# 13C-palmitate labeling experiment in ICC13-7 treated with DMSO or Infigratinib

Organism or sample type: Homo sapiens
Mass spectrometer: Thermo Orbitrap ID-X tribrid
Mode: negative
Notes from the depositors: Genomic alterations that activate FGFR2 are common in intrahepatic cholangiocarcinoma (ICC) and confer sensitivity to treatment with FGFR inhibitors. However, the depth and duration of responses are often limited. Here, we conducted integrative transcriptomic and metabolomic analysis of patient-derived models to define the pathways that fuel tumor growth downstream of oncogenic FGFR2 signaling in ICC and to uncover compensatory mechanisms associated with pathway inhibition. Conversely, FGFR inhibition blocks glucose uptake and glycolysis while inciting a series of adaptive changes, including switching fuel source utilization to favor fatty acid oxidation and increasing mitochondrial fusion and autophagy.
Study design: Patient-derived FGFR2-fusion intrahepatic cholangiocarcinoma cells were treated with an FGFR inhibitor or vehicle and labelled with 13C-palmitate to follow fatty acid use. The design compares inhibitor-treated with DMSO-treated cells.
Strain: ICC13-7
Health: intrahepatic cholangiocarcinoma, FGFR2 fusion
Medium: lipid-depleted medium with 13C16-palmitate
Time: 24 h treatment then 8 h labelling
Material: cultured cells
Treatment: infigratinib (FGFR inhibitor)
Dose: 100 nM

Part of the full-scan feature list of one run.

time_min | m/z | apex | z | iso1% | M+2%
23.07 | 78.959 | 1.1e5 | - | - | -
23.07 | 118.958 | 9.4e4 | 1 | 0 | -
23.11 | 160.949 | 6.2e5 | 1 | 0 | -
23.11 | 175.043 | 3.5e5 | 1 | 6 | -
23.11 | 156.943 | 9.5e4 | - | - | -
23.13 | 122.967 | 7.2e5 | - | - | -
23.13 | 160.949 | 6.0e5 | 1 | 0 | -
23.16 | 204.913 | 1.5e6 | - | - | -
23.16 | 116.960 | 1.5e6 | - | - | -
23.16 | 138.941 | 6.8e5 | - | - | -
23.17 | 122.967 | 4.6e5 | - | - | -
23.17 | 116.960 | 4.5e5 | - | - | -
23.17 | 160.949 | 3.0e5 | - | - | -
23.20 | 188.939 | 5.5e5 | - | - | -
23.20 | 162.960 | 5.1e5 | - | - | -
23.20 | 178.934 | 1.7e5 | - | - | -
23.22 | 116.960 | 1.4e6 | - | - | -
23.22 | 144.975 | 5.9e5 | - | - | -
23.22 | 122.968 | 4.9e5 | 1 | 1 | -
23.22 | 138.942 | 2.0e5 | - | - | -
23.25 | 94.981 | 1.5e6 | - | - | -
23.25 | 188.939 | 5.6e5 | - | - | -
23.25 | 90.971 | 1.9e5 | - | - | -
23.25 | 156.943 | 1.0e5 | 1 | 1 | -
23.26 | 138.941 | 5.5e5 | - | - | -
23.26 | 116.929 | 9.1e4 | - | - | -
23.29 | 182.931 | 5.0e5 | - | - | -
23.29 | 144.975 | 4.8e5 | - | - | -
23.29 | 122.967 | 4.1e5 | 1 | 1 | -
23.31 | 116.959 | 4.3e5 | - | - | -
23.31 | 122.967 | 3.9e5 | 1 | 1 | -
23.31 | 175.043 | 3.8e5 | 1 | 5 | -
23.31 | 160.949 | 2.9e5 | 1 | 2 | 7
23.31 | 138.942 | 1.7e5 | - | - | -
23.31 | 144.975 | 1.1e5 | - | - | -
23.34 | 116.960 | 9.3e5 | - | - | -
23.34 | 138.941 | 4.0e5 | - | - | -
23.34 | 105.000 | 1.5e5 | - | - | -
23.35 | 116.959 | 4.1e5 | - | - | -
23.35 | 122.968 | 4.0e5 | 1 | 1 | -
23.35 | 160.949 | 3.4e5 | 1 | 2 | 6
23.35 | 175.043 | 1.2e5 | 1 | 16 | -
23.35 | 156.943 | 1.0e5 | - | - | -
23.38 | 94.981 | 1.5e6 | - | - | -
23.38 | 144.975 | 4.3e5 | - | - | -
23.38 | 138.941 | 3.5e5 | - | - | -
23.38 | 90.971 | 2.9e5 | - | - | -
23.40 | 122.967 | 4.6e5 | 1 | 1 | -
23.40 | 138.941 | 1.4e5 | - | - | -
23.40 | 144.975 | 1.3e5 | - | - | -
23.40 | 175.043 | 1.1e5 | 1 | 18 | -
23.43 | 204.913 | 7.3e5 | - | - | -
23.43 | 188.939 | 6.4e5 | - | - | -
23.43 | 76.970 | 6.4e5 | - | - | -
23.43 | 162.960 | 6.3e5 | 1 | 1 | -
23.43 | 144.975 | 5.3e5 | - | - | -
23.43 | 122.968 | 4.6e5 | - | - | -
23.43 | 182.931 | 3.9e5 | - | - | -
23.43 | 178.934 | 1.1e5 | - | - | -
23.43 | 72.970 | 1.0e5 | - | - | -
23.44 | 116.960 | 8.0e5 | - | - | -
23.44 | 175.043 | 4.0e5 | 1 | 5 | -
23.44 | 138.942 | 3.5e5 | - | - | -
23.47 | 94.981 | 1.6e6 | - | - | -
23.47 | 122.968 | 3.3e5 | - | - | -
23.49 | 122.967 | 4.7e5 | - | - | -
23.49 | 144.975 | 4.2e5 | - | - | -
23.49 | 160.949 | 2.0e5 | - | - | -
23.49 | 100.986 | 1.8e5 | - | - | -
23.49 | 175.043 | 1.3e5 | 1 | 19 | -
23.52 | 100.986 | 1.7e6 | - | - | -
23.52 | 94.981 | 1.6e6 | - | - | -
23.52 | 188.939 | 3.0e5 | - | - | -
23.52 | 156.943 | 1.1e5 | - | - | -
23.53 | 116.960 | 6.4e5 | - | - | -
23.53 | 166.957 | 4.4e5 | - | - | -
23.53 | 175.043 | 4.2e5 | 1 | 6 | -
23.53 | 160.949 | 2.5e5 | - | - | -
23.56 | 76.970 | 6.3e5 | - | - | -
23.56 | 162.960 | 3.6e5 | - | - | -
23.56 | 72.970 | 9.1e4 | - | - | -
23.58 | 116.960 | 2.9e5 | - | - | -
23.61 | 76.970 | 6.4e5 | - | - | -
23.61 | 188.939 | 3.7e5 | - | - | -
23.62 | 100.986 | 1.6e6 | - | - | -
23.62 | 116.960 | 5.1e5 | - | - | -
23.62 | 144.975 | 3.9e5 | - | - | -
23.62 | 116.929 | 1.3e5 | - | - | -
23.62 | 166.958 | 8.8e4 | - | - | -
23.65 | 76.970 | 6.6e5 | - | - | -
23.67 | 175.043 | 4.7e5 | - | - | -
23.67 | 166.957 | 3.8e5 | - | - | -
23.67 | 188.939 | 3.0e5 | - | - | -
23.67 | 138.942 | 1.7e5 | - | - | -
23.70 | 144.975 | 3.5e5 | - | - | -
23.70 | 162.960 | 2.6e5 | - | - | -
23.70 | 182.931 | 1.7e5 | - | - | -
23.71 | 116.960 | 2.4e5 | - | - | -
23.71 | 116.929 | 1.6e5 | - | - | -
23.71 | 156.943 | 1.4e5 | - | - | -
23.74 | 100.986 | 1.4e6 | 1 | 0 | -
23.74 | 116.960 | 3.7e5 | - | - | -
23.74 | 90.971 | 3.2e5 | - | - | -
23.76 | 122.967 | 2.8e5 | - | - | -
23.76 | 175.043 | 1.8e5 | 1 | 15 | 7
23.79 | 94.981 | 1.7e6 | - | - | -
23.79 | 100.986 | 1.4e6 | - | - | -
23.79 | 144.975 | 3.0e5 | - | - | -
23.80 | 166.957 | 3.4e5 | - | - | -
23.80 | 144.975 | 2.6e5 | - | - | -
23.80 | 116.959 | 2.3e5 | - | - | -
23.80 | 138.942 | 1.1e5 | - | - | -
23.83 | 212.075 | 7.6e5 | - | - | -
23.83 | 76.970 | 6.5e5 | - | - | -
23.83 | 122.968 | 3.1e5 | - | - | -
23.83 | 188.939 | 2.8e5 | - | - | -
23.83 | 162.960 | 2.5e5 | - | - | -
23.83 | 116.929 | 1.8e5 | - | - | -
23.83 | 156.943 | 1.4e5 | 1 | 2 | 16
23.85 | 175.043 | 4.5e5 | - | - | -
23.85 | 144.975 | 3.7e5 | - | - | -
23.85 | 116.960 | 3.0e5 | - | - | -
23.85 | 160.949 | 1.2e5 | - | - | -
23.88 | 94.981 | 1.6e6 | - | - | -
23.88 | 78.959 | 2.2e5 | - | - | -
23.88 | 105.000 | 1.5e5 | - | - | -
23.89 | 116.960 | 1.7e5 | - | - | -
23.92 | 175.043 | 4.5e5 | - | - | -
23.92 | 144.975 | 3.3e5 | - | - | -
23.92 | 116.960 | 2.5e5 | - | - | -
23.92 | 122.968 | 2.1e5 | 1 | 1 | -
23.92 | 162.960 | 2.1e5 | - | - | -
23.94 | 160.949 | 1.6e5 | - | - | -
23.97 | 166.957 | 5.9e5 | - | - | -
23.97 | 188.939 | 4.8e5 | - | - | -
23.97 | 144.975 | 4.4e5 | - | - | -
23.97 | 122.967 | 3.9e5 | 1 | 1 | -
23.97 | 162.960 | 3.0e5 | - | - | -
23.97 | 78.959 | 1.9e5 | - | - | -
23.98 | 122.967 | 3.2e5 | 1 | 1 | -
23.98 | 116.960 | 2.1e5 | - | - | -
23.98 | 116.929 | 1.9e5 | - | - | -
23.98 | 194.906 | 1.0e5 | - | - | -
23.98 | 138.942 | 8.7e4 | - | - | -
24.01 | 94.981 | 1.7e6 | - | - | -
24.01 | 175.043 | 4.9e5 | - | - | -
24.06 | 100.986 | 1.3e6 | - | - | -
24.06 | 212.075 | 7.5e5 | - | - | -
24.06 | 76.970 | 6.7e5 | - | - | -
24.06 | 175.043 | 5.1e5 | - | - | -
24.06 | 90.971 | 3.5e5 | - | - | -
24.06 | 144.975 | 3.0e5 | - | - | -
24.07 | 122.967 | 2.7e5 | - | - | -
24.07 | 144.975 | 2.3e5 | - | - | -
24.07 | 156.943 | 1.4e5 | - | - | -
24.07 | 160.949 | 9.1e4 | - | - | -
24.10 | 100.986 | 1.4e6 | - | - | -
24.10 | 116.960 | 1.8e5 | - | - | -
24.10 | 162.960 | 1.8e5 | - | - | -
24.12 | 122.967 | 3.0e5 | - | - | -
24.12 | 100.986 | 2.5e5 | - | - | -
24.12 | 166.957 | 1.2e5 | - | - | -
24.15 | 94.981 | 1.7e6 | - | - | -
24.15 | 76.970 | 6.5e5 | - | - | -
24.15 | 144.975 | 3.2e5 | - | - | -
24.15 | 166.957 | 3.1e5 | - | - | -
24.15 | 188.939 | 2.2e5 | - | - | -
24.15 | 156.943 | 1.5e5 | - | - | -
24.16 | 162.960 | 2.5e5 | 1 | 1 | -
24.16 | 144.975 | 2.0e5 | - | - | -
24.16 | 175.043 | 1.9e5 | 1 | 13 | -
24.16 | 116.929 | 1.9e5 | - | - | -
24.16 | 116.959 | 1.1e5 | - | - | -
24.19 | 100.986 | 1.2e6 | 1 | 0 | 1
24.19 | 175.043 | 4.8e5 | 1 | 5 | -
24.21 | 100.986 | 2.6e5 | 1 | 1 | -
24.21 | 122.967 | 2.1e5 | - | - | -
24.21 | 116.960 | 1.4e5 | - | - | -
24.24 | 76.970 | 7.0e5 | - | - | -
24.24 | 175.043 | 4.9e5 | - | - | -
24.24 | 172.958 | 8.7e4 | - | - | -
24.25 | 166.958 | 1.0e5 | - | - | -
24.25 | 116.960 | 9.6e4 | - | - | -
24.28 | 116.929 | 1.9e5 | - | - | -
24.28 | 105.000 | 1.5e5 | - | - | -
24.30 | 100.986 | 1.4e6 | 1 | 1 | -
24.30 | 116.960 | 1.2e5 | - | - | -
24.33 | 76.970 | 6.7e5 | - | - | -
24.33 | 90.971 | 3.6e5 | - | - | -
24.33 | 122.967 | 2.3e5 | - | - | -
24.33 | 188.939 | 2.0e5 | - | - | -
24.34 | 175.043 | 4.9e5 | - | - | -
24.34 | 100.986 | 4.6e5 | 1 | 2 | -
24.34 | 144.975 | 3.7e5 | - | - | -
24.34 | 116.929 | 2.2e5 | - | - | -
24.34 | 156.943 | 1.4e5 | - | - | -
24.34 | 194.906 | 1.3e5 | - | - | -
24.34 | 172.958 | 8.8e4 | - | - | -
24.37 | 188.939 | 1.4e5 | 1 | 5 | 2
24.38 | 100.985 | 2.7e5 | - | - | -
24.38 | 122.967 | 2.3e5 | 1 | 2 | 1
24.38 | 144.975 | 2.1e5 | 1 | 1 | 2
24.38 | 175.043 | 2.0e5 | - | - | -
24.42 | 100.986 | 1.5e6 | - | - | -
24.42 | 162.960 | 5.2e5 | 1 | 1 | -
24.42 | 188.939 | 4.9e5 | 1 | 1 | 1
24.42 | 166.957 | 4.1e5 | - | - | -
24.42 | 122.968 | 3.4e5 | 1 | 1 | 1
24.42 | 294.904 | 1.4e5 | - | - | -
24.42 | 156.943 | 1.4e5 | - | - | -
24.43 | 144.975 | 2.1e5 | 1 | 1 | -
24.43 | 122.968 | 2.1e5 | 1 | 2 | 1
24.46 | 90.971 | 3.7e5 | - | - | -
24.46 | 96.970 | 1.8e5 | - | - | -
24.46 | 116.960 | 9.1e4 | - | - | -
24.48 | 100.986 | 1.1e6 | - | - | -
24.48 | 122.967 | 1.9e5 | - | - | -
24.51 | 144.975 | 2.4e5 | - | - | -
24.52 | 175.043 | 5.1e5 | - | - | -
24.52 | 144.975 | 2.9e5 | - | - | -
24.52 | 166.957 | 2.0e5 | - | - | -
24.52 | 156.943 | 1.4e5 | - | - | -
24.57 | 100.986 | 1.2e6 | - | - | -
24.57 | 122.968 | 2.3e5 | - | - | -
24.57 | 175.043 | 2.1e5 | - | - | -
24.57 | 166.958 | 1.1e5 | - | - | -
24.60 | 156.943 | 1.4e5 | 1 | 1 | -
24.60 | 294.904 | 1.1e5 | - | - | -
24.61 | 166.957 | 2.4e5 | - | - | -
24.61 | 122.967 | 2.0e5 | - | - | -
24.64 | 144.975 | 2.4e5 | - | - | -
24.64 | 194.906 | 1.3e5 | - | - | -
24.66 | 100.986 | 1.1e6 | - | - | -
24.66 | 122.968 | 1.7e5 | - | - | -
24.66 | 172.958 | 9.8e4 | - | - | -
24.69 | 116.929 | 2.1e5 | - | - | -
24.70 | 122.967 | 1.5e5 | - | - | -
24.70 | 166.958 | 9.2e4 | - | - | -
24.73 | 76.970 | 6.5e5 | - | - | -
24.73 | 90.971 | 4.0e5 | - | - | -
24.75 | 100.986 | 1.0e6 | - | - | -
24.75 | 175.043 | 5.3e5 | - | - | -
24.75 | 116.929 | 2.1e5 | - | - | -
24.75 | 122.968 | 1.7e5 | - | - | -
24.75 | 194.906 | 1.4e5 | - | - | -
24.78 | 212.075 | 8.0e5 | - | - | -
24.78 | 166.957 | 1.8e5 | - | - | -
24.78 | 172.958 | 8.9e4 | - | - | -
24.79 | 175.043 | 2.2e5 | 1 | 15 | 1
24.82 | 76.970 | 6.8e5 | - | - | -
24.87 | 100.986 | 1.1e6 | - | - | -
24.87 | 175.043 | 5.6e5 | 1 | 6 | -
24.87 | 90.971 | 4.2e5 | - | - | -
24.87 | 144.975 | 2.4e5 | - | - | -
24.87 | 96.970 | 1.7e5 | - | - | -
24.87 | 156.943 | 1.4e5 | - | - | -
24.87 | 172.958 | 1.0e5 | - | - | -
24.88 | 116.929 | 2.2e5 | - | - | -
24.88 | 166.957 | 1.9e5 | - | - | -
24.88 | 122.967 | 1.5e5 | - | - | -
24.93 | 194.906 | 1.5e5 | - | - | -
24.96 | 100.986 | 9.9e5 | - | - | -
24.96 | 212.075 | 7.8e5 | - | - | -
24.96 | 116.929 | 2.4e5 | - | - | -
24.96 | 162.960 | 1.3e5 | - | - | -
24.96 | 122.968 | 1.1e5 | - | - | -
24.97 | 122.967 | 1.4e5 | - | - | -
24.97 | 116.929 | 9.5e4 | - | - | -
25.00 | 94.981 | 1.7e6 | - | - | -
25.00 | 172.958 | 1.0e5 | - | - | -
25.00 | 95.980 | 8.2e4 | - | - | -
25.02 | 175.043 | 5.2e5 | - | - | -
25.02 | 144.975 | 2.2e5 | - | - | -
25.05 | 94.981 | 1.7e6 | - | - | -
25.05 | 76.970 | 6.6e5 | - | - | -
25.05 | 116.929 | 2.2e5 | - | - | -
25.05 | 122.967 | 1.4e5 | - | - | -
25.06 | 144.975 | 1.9e5 | - | - | -
25.10 | 90.971 | 3.9e5 | - | - | -
25.10 | 144.975 | 2.0e5 | 1 | 1 | -
25.11 | 175.043 | 2.2e5 | - | - | -
25.11 | 144.975 | 1.9e5 | 1 | 1 | -
25.11 | 122.967 | 1.4e5 | - | - | -
25.11 | 116.929 | 9.4e4 | - | - | -
25.14 | 100.986 | 1.5e6 | - | - | -
25.14 | 188.939 | 3.7e5 | 1 | 1 | -
25.14 | 166.957 | 3.7e5 | - | - | -
25.14 | 122.968 | 2.6e5 | - | - | -
25.16 | 156.943 | 1.5e5 | - | - | -
25.19 | 212.075 | 7.6e5 | - | - | -
25.20 | 175.043 | 5.5e5 | 1 | 2 | -
25.20 | 162.960 | 1.1e5 | - | - | -
25.23 | 116.929 | 2.3e5 | - | - | -
25.25 | 100.986 | 9.5e5 | - | - | -
25.25 | 144.975 | 3.5e5 | - | - | -
25.25 | 122.967 | 1.3e5 | - | - | -
25.28 | 194.906 | 1.5e5 | - | - | -
25.28 | 166.957 | 1.5e5 | - | - | -
25.28 | 156.943 | 1.5e5 | - | - | -
25.28 | 172.958 | 1.1e5 | - | - | -
25.28 | 188.939 | 9.8e4 | - | - | -
25.29 | 166.957 | 8.1e4 | - | - | -
25.32 | 100.986 | 9.4e5 | - | - | -
25.32 | 175.043 | 5.5e5 | 1 | 6 | 3
25.32 | 90.971 | 4.2e5 | - | - | -
25.34 | 100.986 | 2.5e5 | - | - | -
25.34 | 144.975 | 2.1e5 | - | - | -
25.34 | 116.928 | 9.5e4 | - | - | -
25.37 | 76.970 | 6.4e5 | - | - | -
25.37 | 116.929 | 2.3e5 | - | - | -
25.37 | 105.000 | 1.6e5 | - | - | -
25.37 | 194.906 | 1.5e5 | - | - | -
25.38 | 175.043 | 2.4e5 | 1 | 12 | 6
25.38 | 116.929 | 9.5e4 | - | - | -
25.41 | 90.971 | 4.3e5 | - | - | -
25.41 | 105.000 | 1.8e5 | - | - | -
25.41 | 156.943 | 1.5e5 | - | - | -
25.41 | 166.957 | 1.4e5 | - | - | -
25.43 | 116.929 | 2.2e5 | - | - | -
25.46 | 100.986 | 8.9e5 | - | - | -
25.47 | 175.043 | 5.7e5 | 1 | 5 | -
25.47 | 144.975 | 2.1e5 | - | - | -
25.47 | 172.958 | 1.2e5 | - | - | -
25.47 | 116.928 | 9.4e4 | - | - | -
25.50 | 116.929 | 2.2e5 | - | - | -
25.50 | 233.166 | 9.2e4 | - | - | -
25.50 | 188.939 | 8.9e4 | - | - | -
25.52 | 122.968 | 1.2e5 | - | - | -
25.52 | 116.929 | 9.6e4 | - | - | -
25.52 | 194.906 | 9.3e4 | - | - | -
25.55 | 94.981 | 1.7e6 | 1 | 0 | -
25.55 | 100.986 | 9.5e5 | - | - | -
25.55 | 212.075 | 7.7e5 | - | - | -
25.56 | 172.958 | 1.1e5 | - | - | -
25.59 | 76.970 | 6.5e5 | - | - | -
25.59 | 175.043 | 5.7e5 | - | - | -
25.59 | 116.929 | 2.3e5 | - | - | -
25.61 | 175.043 | 2.4e5 | 1 | 15 | -
25.61 | 122.968 | 1.2e5 | - | - | -
25.64 | 100.986 | 9.0e5 | 1 | 0 | -
25.64 | 76.970 | 6.3e5 | - | - | -
25.64 | 188.939 | 8.2e4 | - | - | -
25.65 | 144.975 | 2.0e5 | - | - | -
25.69 | 194.906 | 1.7e5 | - | - | -
25.69 | 156.943 | 1.5e5 | - | - | -
25.69 | 162.960 | 1.0e5 | - | - | -
25.69 | 188.939 | 8.3e4 | - | - | -
25.70 | 166.957 | 1.4e5 | - | - | -
25.70 | 122.967 | 1.2e5 | - | - | -
25.73 | 94.981 | 1.7e6 | - | - | -
25.73 | 100.986 | 8.7e5 | - | - | -
25.73 | 76.970 | 6.5e5 | - | - | -
25.73 | 156.943 | 1.4e5 | - | - | -
25.74 | 175.043 | 5.8e5 | - | - | -
25.78 | 100.986 | 8.4e5 | - | - | -
25.78 | 212.075 | 7.7e5 | - | - | -
25.78 | 162.960 | 1.1e5 | - | - | -
25.79 | 175.043 | 2.4e5 | - | - | -
25.79 | 144.975 | 1.9e5 | - | - | -
25.79 | 162.960 | 1.0e5 | - | - | -
25.79 | 194.906 | 9.1e4 | - | - | -
25.82 | 100.986 | 9.1e5 | - | - | -
25.82 | 76.970 | 6.4e5 | - | - | -
25.82 | 116.929 | 2.3e5 | - | - | -
25.82 | 144.975 | 1.9e5 | - | - | -
25.82 | 95.980 | 8.1e4 | - | - | -
25.82 | 188.939 | 8.1e4 | - | - | -
25.84 | 175.043 | 5.6e5 | - | - | -
25.84 | 100.986 | 2.4e5 | - | - | -
25.84 | 166.957 | 1.4e5 | - | - | -
25.84 | 122.968 | 1.1e5 | - | - | -
25.87 | 90.971 | 4.7e5 | - | - | -
25.87 | 156.943 | 1.4e5 | - | - | -
25.88 | 144.975 | 1.9e5 | - | - | -
25.88 | 172.958 | 1.1e5 | - | - | -
25.91 | 116.929 | 2.4e5 | - | - | -
25.91 | 122.967 | 1.2e5 | - | - | -
25.93 | 116.928 | 9.8e4 | - | - | -
25.96 | 94.981 | 1.7e6 | - | - | -
25.96 | 76.970 | 6.5e5 | - | - | -
25.96 | 90.971 | 4.8e5 | - | - | -
25.97 | 100.986 | 8.8e5 | - | - | -
25.97 | 175.043 | 5.6e5 | 1 | 6 | 1
25.97 | 144.975 | 2.0e5 | - | - | -
25.97 | 166.957 | 1.5e5 | - | - | -
26.00 | 188.939 | 8.4e4 | - | - | -
26.02 | 175.043 | 2.4e5 | 1 | 14 | 2
26.02 | 116.929 | 2.2e5 | - | - | -
26.05 | 76.970 | 6.1e5 | - | - | -
26.06 | 100.986 | 1.1e6 | - | - | -
26.06 | 175.043 | 5.8e5 | - | - | -
26.06 | 122.967 | 1.1e5 | - | - | -
26.06 | 116.929 | 9.9e4 | - | - | -
26.09 | 144.975 | 2.4e5 | - | - | -
26.09 | 166.957 | 2.1e5 | - | - | -
26.09 | 162.960 | 1.3e5 | - | - | -
26.09 | 188.939 | 1.3e5 | 1 | 2 | -
26.11 | 100.986 | 2.4e5 | - | - | -
26.11 | 156.943 | 1.6e5 | 1 | 1 | -
26.11 | 122.968 | 1.2e5 | - | - | -
